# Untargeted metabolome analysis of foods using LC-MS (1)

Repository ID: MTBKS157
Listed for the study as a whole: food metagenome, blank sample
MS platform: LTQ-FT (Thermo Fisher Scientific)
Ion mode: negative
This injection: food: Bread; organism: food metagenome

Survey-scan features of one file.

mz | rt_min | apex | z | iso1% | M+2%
1025.542 | 103.79 | 6.7e4 | 1 | 48 | 60
567.332 | 103.96 | 4.0e5 | 1 | 32 | 31
577.361 | 103.96 | 1.3e5 | 1 | 30 | 4
845.523 | 104.09 | 1.3e5 | 1 | 43 | 24
699.463 | 104.09 | 6.9e4 | 1 | 36 | 23
573.329 | 104.13 | 2.4e5 | 1 | 30 | 3
937.628 | 104.18 | 1.1e5 | 1 | 46 | 10
1031.658 | 104.18 | 7.3e4 | 1 | 56 | 15
1267.875 | 104.18 | 5.5e4 | 1 | 82 | 32
784.452 | 104.18 | 4.7e4 | 1 | 50 | 69
457.317 | 104.22 | 1.8e6 | 1 | 26 | 3
915.644 | 104.22 | 1.1e6 | 1 | 57 | 18
493.295 | 104.22 | 4.4e5 | 1 | 26 | 31
531.319 | 104.22 | 5.0e4 | 1 | 23 | -
991.579 | 104.44 | 1.2e6 | 1 | 56 | 51
1001.609 | 104.44 | 9.4e5 | 1 | 56 | 19
1018.601 | 104.44 | 9.6e4 | 1 | 52 | 18
955.605 | 104.44 | 6.0e4 | 1 | 52 | 14
1413.936 | 104.61 | 5.9e5 | 1 | 80 | 37
493.295 | 104.69 | 4.8e5 | 1 | 27 | 31
915.643 | 104.77 | 1.2e7 | 1 | 53 | 17
457.317 | 104.77 | 6.2e6 | 1 | 25 | 4
255.234 | 104.80 | 1.0e5 | 1 | 28 | -
327.255 | 104.84 | 9.2e5 | - | - | -
937.631 | 104.84 | 1.8e5 | 1 | 50 | 15
952.657 | 104.84 | 5.9e4 | 1 | 42 | 13
884.654 | 104.84 | 4.9e4 | 1 | 48 | 11
785.582 | 104.88 | 1.4e6 | 1 | 47 | 13
426.324 | 104.88 | 6.4e4 | 1 | 21 | -
1411.928 | 104.88 | 5.4e4 | 1 | 79 | -
637.384 | 104.88 | 5.1e4 | 1 | 32 | -
1031.659 | 104.91 | 4.2e5 | 1 | 56 | 17
255.233 | 104.91 | 2.2e5 | 1 | 13 | -
1123.834 | 104.91 | 7.3e4 | 1 | 79 | 21
507.320 | 104.91 | 6.4e4 | 1 | 25 | -
573.330 | 104.94 | 1.1e6 | - | - | -
399.276 | 104.94 | 7.3e5 | 1 | 22 | -
857.603 | 104.94 | 6.8e5 | - | - | -
453.287 | 104.94 | 2.2e5 | - | - | -
991.581 | 104.94 | 1.8e5 | 1 | 49 | 27
328.258 | 104.94 | 1.7e5 | 1 | 6 | -
1283.872 | 104.94 | 5.5e4 | - | - | -
336.859 | 105.20 | 6.5e4 | 1 | 6 | -
